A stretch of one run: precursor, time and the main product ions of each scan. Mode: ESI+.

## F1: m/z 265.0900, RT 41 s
**BIG PEAKS** 84.9598 122.0713 175.0279 193.0385
**MID-SIZE PEAKS** 144.0479 147.0328 165.0437
**SMALL PEAKS** 98.9754 102.9704 144.9810 158.9966 162.9916 177.0074

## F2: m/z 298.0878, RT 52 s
**BIG PEAKS** 211.0149 298.0892
**MID-SIZE PEAKS** 178.0475 207.0437
**SMALL PEAKS** 143.0318 178.9889 195.0202 217.1082 238.0619 239.0526 254.0933 257.0999

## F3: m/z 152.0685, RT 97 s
**BIG PEAKS** 152.0692
**SMALL PEAKS** 89.0348 92.9006 92.9501 133.9274 134.0600

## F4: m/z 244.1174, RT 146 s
**BIG PEAKS** 100.0757 208.0971 226.1077 244.1165
**MID-SIZE PEAKS** 97.0285 112.0758 196.0970
**SMALL PEAKS** 84.0810 136.0757 140.0707 164.0705

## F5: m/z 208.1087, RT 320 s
**BIG PEAKS** 84.9599 208.1083
**MID-SIZE PEAKS** 102.9703 125.9863 143.9969
**SMALL PEAKS** 120.9809 140.0820 162.0077 190.0978

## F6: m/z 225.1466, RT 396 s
**BIG PEAKS** 225.1462
**MID-SIZE PEAKS** 160.9871 207.0917
**SMALL PEAKS** 83.9341 101.9498 119.9601 137.9702 141.9587

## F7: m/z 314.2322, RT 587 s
**BIG PEAKS** 273.1459 314.2310

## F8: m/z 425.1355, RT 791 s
**BIG PEAKS** 90.9767 425.1351
**MID-SIZE PEAKS** 220.9349
**SMALL PEAKS** 217.7956 288.9217 372.3750 392.2115

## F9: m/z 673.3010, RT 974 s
**BIG PEAKS** 142.9387 553.3513 673.3005
**SMALL PEAKS** 218.0874 225.9021 346.1492 475.3124 590.2507 627.1977

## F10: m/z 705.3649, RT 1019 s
**BIG PEAKS** 203.0527 564.5074 607.3970
**SMALL PEAKS** 81.0700 83.0858 95.0855 109.1012 281.2264

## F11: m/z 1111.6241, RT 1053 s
**BIG PEAKS** 517.2983
**MID-SIZE PEAKS** 309.2572 437.3420
**SMALL PEAKS** 95.0857 123.1169 267.2105 321.2584 335.2733 401.3211 419.3308

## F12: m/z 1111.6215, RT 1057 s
**BIG PEAKS** 517.2983
**MID-SIZE PEAKS** 309.2574 437.3426
**SMALL PEAKS** 95.0855 107.0857 123.1168 267.2101 335.2722 401.3210 419.3317

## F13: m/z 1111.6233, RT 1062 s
**BIG PEAKS** 517.2983
**MID-SIZE PEAKS** 309.2576 437.3410
**SMALL PEAKS** 95.0857 123.1168 267.2105 335.2732 393.1745 401.3220 419.3312

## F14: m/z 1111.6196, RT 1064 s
**BIG PEAKS** 517.2985
**MID-SIZE PEAKS** 309.2576 437.3418
**SMALL PEAKS** 81.0701 109.1014 123.1168 169.1012 267.2114 277.1939 321.2579 335.2740 401.3215 419.3296

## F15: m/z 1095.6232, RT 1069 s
**BIG PEAKS** 501.3039
**MID-SIZE PEAKS** 403.3371 421.3461
**SMALL PEAKS** 83.0856 95.0854 109.1012 123.1170 145.1014 211.1484 267.2116 277.1947 279.2098 309.2574 517.2958 518.3008

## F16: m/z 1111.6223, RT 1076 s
**BIG PEAKS** 517.2985
**MID-SIZE PEAKS** 309.2572 437.3416
**SMALL PEAKS** 123.1165 267.2101 321.2578 335.2729 401.3199

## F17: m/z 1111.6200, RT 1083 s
**BIG PEAKS** 517.2986
**MID-SIZE PEAKS** 309.2573 437.3410
**SMALL PEAKS** 123.1170 197.1325 267.2103 321.2557 335.2733 401.3201 419.3331

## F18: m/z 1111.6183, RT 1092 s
**BIG PEAKS** 517.2986
**MID-SIZE PEAKS** 309.2577 437.3428
**SMALL PEAKS** 123.1169 419.3318

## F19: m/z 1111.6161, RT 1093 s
**BIG PEAKS** 517.2983
**MID-SIZE PEAKS** 309.2573 437.3405
**SMALL PEAKS** 123.1168

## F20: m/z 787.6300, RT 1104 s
**BIG PEAKS** 184.0734
**MID-SIZE PEAKS** 86.0965 185.0768
**SMALL PEAKS** 124.9998 435.3262

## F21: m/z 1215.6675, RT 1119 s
**BIG PEAKS** 443.3286 521.3604
**MID-SIZE PEAKS** 461.3395 539.3736
**SMALL PEAKS** 295.2052 296.2086 425.3165 503.3494 557.3823

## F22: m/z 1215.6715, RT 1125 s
**BIG PEAKS** 443.3283 521.3602
**MID-SIZE PEAKS** 461.3379 539.3695 557.3839
**SMALL PEAKS** 295.2045 425.3172 503.3490

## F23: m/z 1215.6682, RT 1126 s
**BIG PEAKS** 443.3286 521.3605
**MID-SIZE PEAKS** 461.3387 503.3484 539.3702
**SMALL PEAKS** 295.2058 557.3815

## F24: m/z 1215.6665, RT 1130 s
**BIG PEAKS** 443.3277 521.3597
**MID-SIZE PEAKS** 461.3392 539.3696 557.3828
**SMALL PEAKS** 269.1906 295.2059 503.3498

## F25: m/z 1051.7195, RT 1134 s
**BIG PEAKS** 537.3547 555.3651
**MID-SIZE PEAKS** 477.3313 536.3450
**SMALL PEAKS** 459.3236 535.3377 554.3599

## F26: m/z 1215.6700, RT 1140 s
**BIG PEAKS** 443.3290 521.3611
**MID-SIZE PEAKS** 461.3395 539.3688 557.3800
**SMALL PEAKS** 295.2047 503.3513 521.2841

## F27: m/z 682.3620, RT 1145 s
**BIG PEAKS** 142.9387 581.2410 637.3046 641.3097
**MID-SIZE PEAKS** 337.0245 525.1819
**SMALL PEAKS** 393.0867 469.1186 521.3591

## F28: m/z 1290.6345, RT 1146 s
**BIG PEAKS** 581.2430 637.3055
**MID-SIZE PEAKS** 337.0240 393.0847 525.1818
**SMALL PEAKS** 147.1165 469.1175

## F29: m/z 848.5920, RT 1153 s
**BIG PEAKS** 286.0948
**MID-SIZE PEAKS** 184.0734 206.1287 268.0847 435.2873 436.2892 848.5952
**SMALL PEAKS** 188.1177

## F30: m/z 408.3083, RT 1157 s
**BIG PEAKS** 81.0188 250.1779
**MID-SIZE PEAKS** 94.0263 136.0731 150.0889 164.1046 178.1201 192.1356 206.1515 236.1620 266.1729
**SMALL PEAKS** 108.0417 113.0083 122.0576 146.1180 220.1678 248.1622

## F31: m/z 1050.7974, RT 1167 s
**BIG PEAKS** 313.2159
**MID-SIZE PEAKS** 287.2011 439.3568
**SMALL PEAKS** 95.0857 157.1014 159.1174 171.1164 269.2264 295.2045 309.2566 311.2715 313.2512 327.2321 403.3358 421.3420

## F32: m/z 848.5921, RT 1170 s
**BIG PEAKS** 286.0949
**MID-SIZE PEAKS** 206.1289 268.0847 848.5903
**SMALL PEAKS** 184.0734 188.1183

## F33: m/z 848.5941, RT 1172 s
**BIG PEAKS** 286.0950
**MID-SIZE PEAKS** 188.1183 206.1290 268.0847 848.5884
**SMALL PEAKS** 184.0733

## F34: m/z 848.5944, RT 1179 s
**BIG PEAKS** 286.0948
**MID-SIZE PEAKS** 188.1180 206.1289 268.0840 848.5891
**SMALL PEAKS** 184.0734

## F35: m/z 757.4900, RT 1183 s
**BIG PEAKS** 195.0029 235.0843
**MID-SIZE PEAKS** 563.5024
**SMALL PEAKS** 81.0700 95.0855 137.1073 176.9924 585.4821 757.5008

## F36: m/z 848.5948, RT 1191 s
**BIG PEAKS** 286.0950
**MID-SIZE PEAKS** 206.1289 268.0845 848.5899
**SMALL PEAKS** 188.1182

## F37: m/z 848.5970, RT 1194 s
**BIG PEAKS** 286.0951
**MID-SIZE PEAKS** 188.1183 206.1290 268.0848 848.5900

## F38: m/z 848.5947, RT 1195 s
**BIG PEAKS** 286.0949
**MID-SIZE PEAKS** 188.1184 206.1290 268.0844 848.5909

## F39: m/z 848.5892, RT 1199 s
**BIG PEAKS** 286.0949
**MID-SIZE PEAKS** 206.1289 268.0839 848.5959
**SMALL PEAKS** 188.1181

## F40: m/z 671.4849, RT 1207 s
**BIG PEAKS** 335.2193 671.4863
**MID-SIZE PEAKS** 391.2452
**SMALL PEAKS** 95.0855 166.0512 202.0183 245.8601 270.3076 337.2749 588.3720

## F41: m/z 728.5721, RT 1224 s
**BIG PEAKS** 276.2688
**MID-SIZE PEAKS** 259.2415 272.2583 530.4957 548.5054
**SMALL PEAKS** 94.0649 95.0856 96.0809 119.0855 135.1165 294.2777 368.3136

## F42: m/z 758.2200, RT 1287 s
**BIG PEAKS** 91.0575 167.0555 299.0616 359.0287
**MID-SIZE PEAKS** 149.0451 225.0429 239.0949 281.0506 285.0085 344.9774 355.0708 429.0873
**SMALL PEAKS** 221.0844 283.0313 341.0181 342.9975 415.0388 503.1077

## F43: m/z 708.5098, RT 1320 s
**BIG PEAKS** 383.1409 439.2045 495.2665 551.3286 607.3901 663.4552
**SMALL PEAKS** 290.1505 313.8885 327.0774 403.1597 473.3418

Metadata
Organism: Fusarium culmorum
Acquired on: Q-Exactive
Preparation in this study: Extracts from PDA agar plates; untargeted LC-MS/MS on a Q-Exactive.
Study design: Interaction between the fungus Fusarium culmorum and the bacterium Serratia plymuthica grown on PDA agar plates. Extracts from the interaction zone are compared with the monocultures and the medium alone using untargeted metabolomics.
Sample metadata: medium: PDA agar; treatment: monoculture
Data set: Fusarium - Serratia Interaction
